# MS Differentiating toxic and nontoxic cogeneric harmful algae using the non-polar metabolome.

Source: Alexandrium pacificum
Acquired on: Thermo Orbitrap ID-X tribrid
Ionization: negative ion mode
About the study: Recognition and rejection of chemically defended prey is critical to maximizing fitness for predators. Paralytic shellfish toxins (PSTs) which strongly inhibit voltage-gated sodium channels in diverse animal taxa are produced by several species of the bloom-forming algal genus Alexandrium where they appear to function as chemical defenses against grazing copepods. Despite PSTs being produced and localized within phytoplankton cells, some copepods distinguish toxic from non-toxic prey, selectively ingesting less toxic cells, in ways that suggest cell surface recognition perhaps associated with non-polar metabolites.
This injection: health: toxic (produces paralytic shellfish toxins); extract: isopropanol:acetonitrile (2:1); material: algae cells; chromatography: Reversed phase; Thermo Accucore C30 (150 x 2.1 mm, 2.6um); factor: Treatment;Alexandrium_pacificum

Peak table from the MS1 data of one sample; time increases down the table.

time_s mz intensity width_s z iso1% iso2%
413 926.723 3.1e5 4 1 61 19
413 1335.879 2.4e5 6 1 83 40
413 1107.746 1.1e5 3 - - -
413 1222.857 4.6e5 4 1 71 32
413 879.709 4.0e5 6 1 65 27
413 1053.741 1.3e5 7 1 81 -
414 717.713 3.6e5 11 - - -
414 1077.762 3.3e5 4 1 64 -
414 905.725 3.1e5 5 1 74 23
414 1071.701 1.8e5 4 1 80 -
414 806.696 1.4e5 4 - - -
414 765.623 1.4e5 6 - - -
414 1106.789 1.1e5 3 1 75 -
415 952.738 1.2e5 4 1 68 -
415 345.104 3.0e5 96 1 15 -
415 1210.857 2.6e5 3 1 78 38
415 1029.730 2.3e5 7 1 59 -
415 728.641 1.1e5 3 - - -
415 170.833 1.0e5 5 - - -
416 723.578 1.5e5 3 - - -
416 1277.775 1.2e5 5 1 100 49
416 1052.791 1.2e5 8 1 68 -
416 1417.934 1.1e5 5 1 91 47
416 1227.758 1.0e5 9 1 87 -
416 158.975 6.6e5 4 - - -
416 894.370 6.4e5 3 1 46 -
416 1236.873 4.9e5 3 1 73 29
416 1031.744 2.8e5 3 1 73 -
416 960.702 2.2e5 6 1 37 -
416 959.699 2.2e5 6 - - -
416 1222.909 2.1e5 3 1 70 26
416 859.751 2.0e5 3 1 73 -
416 1691.424 1.4e5 4 1 161 -
416 697.579 1.2e5 3 1 44 -
417 1073.836 2.5e5 4 1 63 -
417 885.767 1.5e5 4 1 72 -
417 927.694 1.2e5 5 1 48 -
418 952.708 1.2e5 4 - - -
419 299.099 5.1e5 122 - - -
419 985.714 2.3e5 7 1 79 25
419 248.961 1.5e5 4 - - -
419 953.710 1.3e5 4 1 72 -
419 956.742 1.3e5 3 1 40 -
419 829.693 1.0e5 4 1 52 -
419 1003.746 1.6e5 3 1 60 -
419 1262.941 1.3e5 4 1 105 46
419 940.738 1.3e5 4 1 62 -
419 1061.755 1.3e5 4 1 53 -
420 752.641 1.3e5 4 1 49 -
420 1014.775 1.2e5 3 1 73 -
420 1040.791 5.4e5 4 1 63 19
420 1537.900 3.3e5 3 1 94 50
420 1765.442 1.6e5 3 1 165 -
420 1036.783 1.1e5 3 1 61 -
421 944.735 2.8e5 3 1 61 23
421 1377.857 2.1e5 3 1 81 44
422 1121.750 3.7e5 4 1 66 27
422 1094.838 2.2e5 3 1 57 -
422 665.620 1.4e5 4 1 42 -
423 1185.783 3.9e5 4 1 76 28
423 831.709 1.6e5 3 1 51 -
423 945.683 2.2e5 4 1 58 -
423 748.403 2.0e5 4 1 48 -
423 1379.896 1.4e5 3 1 82 -
423 1147.765 1.2e5 4 1 85 -
424 924.730 2.4e5 3 1 70 -
424 1105.793 1.3e5 3 1 75 -
424 1131.776 1.2e5 3 1 80 -
424 1011.730 1.2e5 9 - - -
424 1028.791 3.9e5 3 1 58 23
424 1231.841 1.2e5 4 1 103 -
424 1273.813 1.2e5 3 1 73 -
425 759.760 1.4e5 13 - - -
425 1839.461 1.1e5 3 1 146 -
425 1111.768 2.7e5 4 1 87 33
425 1083.832 1.8e5 8 - - -
425 954.754 1.5e5 4 1 48 -
425 1148.810 1.4e5 8 1 67 -
425 1099.732 1.4e5 3 1 77 -
426 958.751 1.7e5 4 1 68 -
426 1057.760 1.3e5 3 1 58 -
426 1012.734 1.0e5 8 - - -
426 1137.783 1.0e5 4 1 105 -
427 1034.789 3.6e5 4 1 66 26
427 712.578 1.6e5 3 - - -
427 789.771 1.3e5 7 1 62 -
427 1263.831 9.7e4 3 1 61 -
428 713.574 6.4e5 3 1 51 9
428 933.756 4.3e5 3 1 61 25
428 926.746 2.7e5 4 1 60 22
428 609.594 2.4e5 3 1 52 -
428 887.783 2.2e5 5 1 65 -
428 957.725 1.1e5 4 1 77 -
428 881.725 1.1e5 4 1 78 -
429 1060.805 1.0e5 3 1 74 -
429 1162.826 1.5e5 4 1 71 -
429 913.798 1.3e5 5 1 76 -
430 1060.768 3.1e5 3 1 69 32
430 1037.780 1.7e5 4 1 55 25
430 944.736 1.1e5 4 1 65 -
